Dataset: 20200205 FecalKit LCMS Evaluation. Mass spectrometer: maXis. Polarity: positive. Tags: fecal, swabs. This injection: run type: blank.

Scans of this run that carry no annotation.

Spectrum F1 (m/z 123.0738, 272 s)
113.9357/1000, 99.9190/335, 123.0733/243, 90.9186/214, 78.9854/191, 100.9132/162, 97.9015/156, 109.9103/104

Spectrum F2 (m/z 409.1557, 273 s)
409.1552/1000, 407.2068/137, 364.8701/86, 208.9441/82, 250.9045/80, 122.9271/78, 123.0515/76, 184.0355/76, 394.0504/76, 312.9063/74, 330.3710/72, 351.1779/72, 207.1198/68, 107.9073/66, 213.9960/66, 294.9147/66, 213.0660/64, 128.9315/62, 136.8935/62, 209.0569/62, 242.9006/62, 382.8847/62, 286.9317/61, 287.8083/61, 368.8904/61, 374.9819/57, 385.9911/57, 370.8582/55, 114.8905/53, 80.9170/51, 132.8612/51, 143.0151/51, 223.0858/51, 237.0890/51, 319.8124/49, 228.9565/43

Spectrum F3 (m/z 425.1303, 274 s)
425.1318/1000, 228.9056/81, 328.8922/67, 146.9777/59, 325.1525/54, 334.3586/54, 322.8452/48, 393.0344/47, 400.4675/47, 159.9635/46, 262.9784/46, 348.0586/46, 286.7757/44, 130.9826/43, 422.9880/43, 249.1261/42, 278.8201/42, 141.0787/39, 162.0529/39, 246.9133/39, 255.0687/39, 321.2216/39, 346.8457/39, 370.9431/39, 309.9431/38, 357.8216/38, 387.3909/38, 337.7247/34, 270.8722/32, 326.8526/31, 343.8012/31, 353.9165/31, 326.2701/30, 332.9829/27, 421.8908/27, 175.1237/26

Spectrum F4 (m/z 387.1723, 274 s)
105.0416/1000, 121.0389/192, 106.0446/119, 147.0432/42

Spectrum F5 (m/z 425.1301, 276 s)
425.1336/1000, 380.4558/61, 332.3723/47, 336.9705/45, 396.0093/44, 400.4708/43, 346.9936/42, 239.8423/40, 272.8645/39, 223.0872/37, 117.9679/35, 316.8712/35, 353.1500/35, 156.9912/34, 360.8577/34, 318.8825/33, 330.9065/33, 348.8387/33, 145.0757/32, 140.8927/30, 268.9502/30, 271.0962/30, 355.1255/30, 277.0926/30, 402.9564/29, 203.0150/28, 315.2017/28, 345.3583/28, 423.1889/28, 230.9150/27, 308.0285/27, 120.0563/26, 179.0050/26, 183.0636/25, 269.9547/25, 287.9358/25

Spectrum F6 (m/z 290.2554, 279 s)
290.2572/1000, 272.2551/175, 242.2329/173, 220.9204/117, 171.9479/99, 185.8909/95, 123.0564/78, 200.0093/78, 170.9308/76, 216.9863/76, 227.9784/76, 224.9572/72, 243.2267/72, 248.9893/66, 130.9784/64, 234.0612/62, 76.8962/60, 242.1697/58, 251.9189/58, 264.8741/56, 249.9240/52, 115.9336/47, 151.0139/41, 217.0645/41, 118.0563/39

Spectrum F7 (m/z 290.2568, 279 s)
290.2574/1000, 242.2335/301, 88.0447/72, 122.0566/32, 212.9856/30, 269.9355/26, 253.2052/26, 267.9829/26, 272.2507/25, 175.0423/25, 214.8962/25, 243.2374/24, 242.9062/24, 238.9153/21, 258.9096/21, 266.0755/21, 123.0594/20, 264.9415/20, 112.9614/19, 215.0051/19, 269.0102/19, 162.8728/18, 86.0285/18, 210.8895/18, 230.8629/18, 240.9122/18, 253.1375/18, 254.9306/18, 138.8919/17, 255.1970/17, 234.8400/16, 265.8853/16, 115.0093/16, 121.0455/16, 139.9830/15, 245.9022/15

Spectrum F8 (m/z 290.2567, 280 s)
290.2572/1000, 242.2316/237, 122.0539/46, 272.2430/29, 243.2362/28, 206.8654/22, 90.9451/22, 88.0468/21, 271.1015/17, 246.9669/16, 196.1880/16, 85.0700/15, 113.0857/15, 113.1061/14, 130.8634/14, 114.8887/14, 184.9922/14, 204.8739/14, 138.9808/13, 189.8428/12, 262.8640/12, 285.1070/12, 159.0232/12, 223.1124/12, 271.2173/12, 109.0354/11, 198.0376/11, 288.2469/10, 206.9828/10, 232.9203/10

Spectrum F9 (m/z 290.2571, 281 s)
290.2563/1000, 242.2331/231, 122.0551/54, 88.0468/19, 115.0081/14, 172.9335/14, 272.2448/14, 254.8918/13, 185.0326/13, 227.1112/13, 243.2360/13, 85.0691/12, 90.9457/12, 225.0600/11, 279.9004/11, 84.9261/11, 116.0894/11, 250.0529/10, 276.9772/10, 95.0115/10, 136.0566/10, 148.9882/10

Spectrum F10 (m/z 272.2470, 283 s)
272.2464/1000, 254.2362/722, 203.0636/694, 137.8904/653, 82.9171/556, 159.0805/556, 190.0109/556, 119.0558/542, 190.9649/542, 231.0373/542, 240.8851/528, 93.0400/486, 209.0139/458, 145.0782/431, 88.0448/417, 125.1081/403, 165.0524/403, 253.1958/403, 106.0530/375, 169.0629/333, 237.0550/333, 239.1681/278, 199.0459/264, 253.8981/264

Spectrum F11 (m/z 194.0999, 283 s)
194.0993/1000, 135.0191/462, 185.9391/130, 151.9142/107, 181.9481/92, 184.0448/92, 158.9716/85, 159.0085/83, 131.9059/81, 151.9582/78, 153.9131/78, 162.9725/78, 180.9077/78, 174.8626/76, 152.9817/73, 84.9266/71, 154.9423/69, 112.9620/64, 138.9423/64, 139.0519/62, 151.0500/57, 189.0046/57, 83.0506/45, 82.9482/43

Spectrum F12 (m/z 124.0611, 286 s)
124.0612/1000, 84.9290/74, 108.9990/53, 113.9372/50, 122.0686/45, 109.9182/38, 115.9141/36

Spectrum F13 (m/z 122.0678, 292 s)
122.0708/1000, 113.9370/101, 99.9214/71, 81.9051/43, 106.9934/36, 109.9134/34, 115.9797/33, 120.0104/22, 115.9155/21

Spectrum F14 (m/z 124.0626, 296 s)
124.0618/1000, 113.9377/65, 84.9282/57, 99.9191/35, 84.0095/24, 74.9928/20, 81.9071/19, 83.0244/18, 100.0204/18, 116.9473/17

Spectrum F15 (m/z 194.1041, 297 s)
135.0202/1000, 130.9778/301, 132.0441/231, 137.0688/223, 120.9296/205, 169.9772/188, 136.0283/183, 172.0893/183, 172.9549/179, 151.9765/166, 170.0508/166, 171.9476/166, 84.9282/161, 82.9874/153, 169.9274/144, 182.9393/144, 109.9299/118, 159.0960/118, 135.0892/113, 154.9656/113, 157.0068/83

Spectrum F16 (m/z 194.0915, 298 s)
84.9286/1000, 135.0183/764, 148.9889/441, 139.0232/425, 161.0733/378, 129.0011/347, 144.9850/307, 158.0438/299, 153.9334/284, 130.9728/276, 163.0495/276, 173.0323/260, 123.0534/252, 152.0553/221, 188.9735/221, 95.0203/205, 133.9477/205, 99.9572/197, 170.9359/197, 167.0594/189

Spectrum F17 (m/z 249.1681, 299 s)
249.1661/1000, 124.0629/318, 192.0546/102, 171.0050/76, 204.9302/69, 90.9500/65, 206.0547/65, 241.0318/65, 165.9890/63, 113.9347/59, 122.9841/59, 128.9555/59, 180.9032/59, 208.8367/56, 232.1040/56, 126.0676/50, 130.9756/50, 209.9536/48, 227.9565/48

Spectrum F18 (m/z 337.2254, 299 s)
337.2263/1000, 335.2206/350, 335.1378/174, 313.1989/136, 292.9463/123, 158.9491/120, 335.1782/120, 160.0496/115, 256.8755/110, 298.9559/110, 101.0291/107, 295.9855/107, 243.7485/102, 244.7273/96, 247.1864/94, 261.7828/94, 119.9290/91, 262.9113/91, 156.9657/86, 156.9987/86, 184.0110/86, 84.9317/80, 178.8851/80, 198.8950/80, 296.0305/80, 195.9319/70, 204.8665/70, 257.0265/70, 169.0769/67, 308.7642/67, 164.8956/61, 254.8627/61, 219.0833/48, 244.7822/45, 268.9309/45, 244.1477/43

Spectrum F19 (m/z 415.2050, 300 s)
119.0593/1000, 135.0552/127, 120.0625/122, 415.2017/71

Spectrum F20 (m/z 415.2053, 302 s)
119.0590/1000, 135.0552/162, 120.0642/132, 415.2057/58

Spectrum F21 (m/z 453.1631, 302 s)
453.1624/1000, 82.9143/87, 293.1320/83, 414.1143/76, 418.4805/76, 411.2225/74, 135.0588/73, 385.9381/67, 407.1987/66, 415.1931/60, 182.9027/57, 202.9961/57, 296.9387/57, 414.0012/57, 396.7678/53, 151.0757/51, 235.8366/51, 362.3311/51, 380.4550/51, 97.0355/50, 177.9275/50, 361.3089/50, 330.9904/48, 362.7806/48, 149.0341/47, 258.0951/46, 312.9032/46, 310.8323/44, 351.0377/44, 354.8017/44, 390.8691/44, 414.4272/44, 408.9401/43, 427.0356/43, 161.9629/41, 273.1295/41

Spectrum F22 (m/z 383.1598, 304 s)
381.2484/1000, 137.0315/474, 171.0371/164, 196.8974/156, 343.1182/151, 343.0851/131, 163.0570/115, 262.7823/110, 375.1947/110, 165.0336/107, 176.8736/107, 269.9114/107, 314.9414/101, 357.0342/101, 381.1881/101, 257.9894/99, 141.1055/96, 318.2799/96, 328.9858/93, 340.1999/93, 321.1516/90, 367.3029/90, 83.0529/88, 246.9169/88, 335.8596/88, 370.0038/85, 164.9047/82, 169.9787/79, 312.1366/79, 323.1321/77, 361.8294/77, 210.0676/74, 316.8791/74, 342.8856/74, 178.8669/71, 307.9392/71

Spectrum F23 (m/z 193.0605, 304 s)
135.0185/1000, 193.0632/522, 125.0095/354, 169.9695/317, 190.0883/267, 119.0544/255, 130.9722/255, 142.9498/248, 115.0133/211, 118.9186/199, 158.9741/199, 131.9722/193, 152.9587/186, 165.0855/174, 101.9224/161, 151.9117/161, 125.9382/155, 122.0783/149, 180.1213/130

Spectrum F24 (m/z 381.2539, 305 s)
381.2526/1000, 364.2435/121, 181.0657/117, 82.9137/114, 275.0184/105, 178.0409/100, 247.8819/98, 273.1053/98, 297.9848/98, 305.1918/98, 322.9053/93, 273.0077/91, 267.8396/89, 281.9146/89, 291.1608/84, 345.9108/84, 377.9975/82, 288.8727/79, 337.3663/79, 153.0276/77, 323.1386/77, 356.9992/77, 118.9209/75, 196.0898/75, 229.9020/75, 235.0008/75, 245.9013/75, 296.9532/75, 310.8224/72, 179.0533/70, 130.9770/68, 264.9839/65, 353.0741/65, 224.8922/61, 228.0570/61, 318.8842/61

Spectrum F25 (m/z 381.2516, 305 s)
295.1841/1000, 359.0010/781, 211.8369/734, 312.9151/641, 359.9907/625, 188.9353/609, 173.9832/578, 172.8726/547, 209.0565/531, 277.0963/531, 253.0999/516, 343.1229/516, 239.9771/500, 347.2861/500, 250.1670/453, 323.1161/453, 162.0775/438, 333.1441/438, 143.0238/406, 297.0061/406, 214.9405/391, 335.0682/375, 241.0335/359, 256.8537/344, 339.8284/344, 254.8811/328, 359.1413/312, 340.0115/297, 310.8452/281

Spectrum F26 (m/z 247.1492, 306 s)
124.0615/1000, 177.0006/203, 125.0648/198, 144.9958/143, 221.1353/137, 239.9257/132, 203.1210/129, 223.0764/126, 165.9054/118, 186.8839/113, 222.9749/113, 194.1151/102, 151.0068/99, 126.9754/93, 181.0109/93, 204.8682/93, 191.0065/91, 137.0731/88, 201.0316/88, 203.0031/88, 207.1237/88, 203.8908/74, 204.9143/66, 165.1038/60, 162.9877/55, 194.8827/52, 184.0866/49

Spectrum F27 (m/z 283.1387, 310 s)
283.1394/1000, 253.1224/211, 210.8483/199, 251.0992/155, 173.9655/149, 222.9534/146, 151.9560/143, 155.0866/143, 205.9965/140, 246.0901/137, 225.0722/124, 278.9076/121, 259.9427/118, 181.0331/112, 268.9016/112, 225.0000/109, 138.9785/106, 255.1226/106, 126.0367/102, 259.0502/99, 198.8405/93, 245.7499/93, 248.9082/81, 265.1984/81, 245.2590/71, 86.9614/62, 224.8954/56

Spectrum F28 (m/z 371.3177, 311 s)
268.2483/1000, 348.9932/438, 339.9958/323, 167.9695/200, 255.1126/196, 120.9506/188, 294.0380/169, 229.8993/165, 327.2057/165, 85.0722/161, 302.0540/161, 132.9615/158, 148.9993/158, 191.9235/158, 332.9498/158, 212.9108/154, 170.9223/150, 225.0239/150, 326.9540/150, 307.9814/142, 353.2800/142, 155.0948/138, 316.1465/138, 319.0794/138, 168.9959/135, 309.0681/135, 360.0015/135, 311.0732/131, 345.9235/131, 111.0555/127, 198.9956/127, 270.2515/127

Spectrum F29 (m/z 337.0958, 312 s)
337.0910/1000, 113.9577/139, 265.9915/139, 84.0552/136, 289.1639/130, 123.0555/121, 223.0521/121, 206.8829/118, 195.8901/115, 221.1425/115, 232.7720/115, 270.8636/115, 335.2101/115, 304.9383/111, 310.1659/111, 317.9684/111, 326.1267/111, 277.1041/108, 300.0119/108, 312.8890/108, 212.8004/105, 247.0750/105, 168.8413/99, 300.9030/99, 319.9322/99, 295.1747/96, 80.9174/93, 237.0476/93, 335.2551/90, 295.1298/84, 147.0557/77, 316.8808/77, 318.0143/77, 242.9411/74, 256.8678/74, 295.1039/71

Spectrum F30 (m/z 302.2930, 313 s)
302.2932/1000, 230.8257/152, 188.9386/141, 198.8948/120, 162.8955/112, 238.0892/107, 257.8168/104, 259.1300/104, 214.0545/99, 262.8717/96, 245.0204/93, 96.9978/91, 128.9573/85, 254.9199/85, 220.8979/83, 187.0878/80, 222.9152/80, 120.0566/72, 203.1289/72, 204.9874/72, 164.0986/69, 236.9118/59

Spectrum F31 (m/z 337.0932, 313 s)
337.0958/1000, 214.1912/178, 138.9822/166, 312.8987/151, 230.8585/145, 214.8672/138, 310.9007/129, 242.9071/120, 325.9376/120, 248.9589/114, 254.8555/114, 274.3326/108, 288.1389/108, 316.0116/108, 157.0869/105, 190.8697/102, 194.8439/102, 311.1534/102, 308.8859/98, 250.9145/95, 279.1317/95, 333.8079/95, 271.8732/92, 169.0464/89, 263.1109/89, 274.9414/89, 335.1672/89, 208.9944/83, 219.1375/83, 286.9354/83, 297.1721/83, 162.1138/80, 242.8706/77, 234.9029/74, 236.8637/74, 258.9066/65

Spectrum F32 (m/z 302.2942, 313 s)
302.2941/1000, 136.9935/137, 235.9403/129, 199.0027/126, 113.0315/120, 171.0824/120, 181.9670/120, 184.9130/114, 257.0553/114, 261.1332/114, 273.1246/109, 266.8919/103, 298.2125/103, 220.9104/97, 214.1161/94, 187.0078/91, 284.2884/91, 84.9296/80, 256.8690/80, 194.9507/77, 222.8984/66, 222.8803/60, 194.8834/49

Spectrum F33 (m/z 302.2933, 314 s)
302.2941/1000, 280.8373/99, 239.8750/85, 133.9442/84, 270.8745/76, 278.8782/74, 298.9072/70, 208.9306/68, 199.9072/65, 115.0104/64, 186.9733/62, 162.0218/54, 102.0610/53, 247.0374/53, 267.0694/51, 245.0684/50, 217.1042/48, 131.0069/47, 241.0513/47, 242.9126/45, 280.8803/45, 121.9662/43, 260.9879/43, 205.9467/42, 214.9296/42, 298.0139/40, 149.0684/37, 259.0197/34, 262.9153/33, 261.0487/31, 221.8539/29, 269.1197/28

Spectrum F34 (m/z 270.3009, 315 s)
270.3021/1000, 254.2370/177, 144.9012/120, 238.9120/107, 209.1034/105, 228.9595/102, 260.0756/100, 121.0791/93, 178.9999/90, 176.9888/88, 89.8775/85, 209.0117/85, 253.2001/85, 84.9288/83, 186.1991/83, 244.9497/83, 224.1597/80, 130.9743/78, 253.0223/78, 214.9686/75, 187.0041/70, 231.0410/70, 232.9155/70, 97.0348/68, 205.1752/62, 247.1051/62, 80.9166/60, 112.9600/60, 251.0634/55, 138.9793/52, 204.9864/47

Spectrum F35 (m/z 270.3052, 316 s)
270.3018/1000, 186.2029/179, 252.0832/166, 181.1402/160, 219.8892/160, 102.0992/150, 248.8886/147, 249.9338/143, 99.0126/137, 177.1504/134, 255.9502/130, 97.0357/127, 207.0224/127, 241.8268/127, 149.1131/114, 188.9007/114, 251.9627/114, 200.8983/107, 144.9540/94, 244.9517/94, 251.1195/88, 124.0823/72, 158.1656/72, 148.0500/65, 192.9094/65, 186.8017/52

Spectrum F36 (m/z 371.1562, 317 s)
297.9788/1000, 348.9894/815, 350.1598/716, 247.8768/679, 276.9714/605, 290.0118/605, 284.9360/518, 204.9037/481, 280.8203/481, 282.9494/469, 123.0102/457, 243.9220/457, 294.9757/457, 305.0910/444, 86.9950/432, 120.9646/432, 326.0303/432, 335.9362/432, 268.8645/420, 314.8529/420, 149.1055/407, 308.2548/407, 337.9542/407, 241.0891/395, 262.9537/395, 266.8973/395, 323.1901/395, 330.1600/395, 359.9963/395, 190.9483/370

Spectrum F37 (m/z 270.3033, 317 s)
270.3016/1000, 186.2006/211, 197.0668/146, 151.9530/143, 227.0332/122, 152.9739/116, 210.1048/116, 253.0710/116, 221.0123/113, 84.9289/110, 119.0576/104, 181.9032/101, 242.1002/101, 107.0618/98, 80.9149/95, 171.8851/95, 233.0842/95, 113.0336/92, 247.9473/92, 115.9486/89, 250.8473/89, 125.0744/86, 235.1789/77, 117.0426/74, 201.8783/74, 247.0270/68, 252.1477/68, 181.0638/65, 115.0500/48

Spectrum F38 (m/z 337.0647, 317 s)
337.0645/1000, 335.2128/277, 188.8945/197, 160.9672/162, 191.9468/147, 136.0215/133, 147.0251/127, 306.1988/124, 182.1011/116, 156.9939/113, 289.9153/110, 205.0586/107, 253.8626/107, 228.0470/104, 251.8309/101, 308.9179/101, 172.9354/98, 295.8836/98, 171.9684/95, 278.1301/95, 296.8873/95, 140.8937/92, 224.9467/92, 258.8611/92, 97.0695/90, 311.2249/90, 217.0979/84, 312.8498/84, 303.0316/78, 233.1724/75, 255.0403/75, 199.1311/72, 279.1051/72, 294.1942/72, 320.1877/72, 185.8822/66

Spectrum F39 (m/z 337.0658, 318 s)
337.0662/1000, 335.2129/150, 249.1289/118, 127.0557/105, 154.0062/103, 99.0275/97, 179.0528/95, 161.0038/85, 177.1086/85, 182.9213/79, 84.9345/75, 209.0682/71, 276.8110/71, 305.0778/67, 222.9537/65, 270.8918/65, 320.9285/63, 140.8932/59, 181.0683/57, 279.1478/55, 262.9128/49, 97.0350/47, 225.0890/47, 245.0888/47, 83.0519/45, 153.0300/45, 234.8542/43, 333.1278/43, 225.2634/39, 295.1663/36, 274.8603/34, 238.8501/32, 274.3345/32

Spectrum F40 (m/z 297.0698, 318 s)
281.0414/1000, 282.0386/508, 236.9748/466, 133.0806/449, 266.0027/424, 254.9804/407, 231.0795/398, 265.0085/398, 151.1249/381, 123.0190/365, 213.0930/365, 295.1400/365, 179.0834/347, 135.0898/322, 214.8967/322, 164.9648/313, 207.0170/297, 131.0588/280, 233.8353/280, 225.9354/271, 257.2306/263, 283.0077/263, 171.0921/254, 190.9513/254, 224.8783/254, 267.9849/254, 187.9656/237, 194.8372/237, 203.0715/237, 248.9706/237, 258.8747/237, 190.7985/229, 235.1083/229, 249.1121/229, 263.9343/229, 274.8991/229
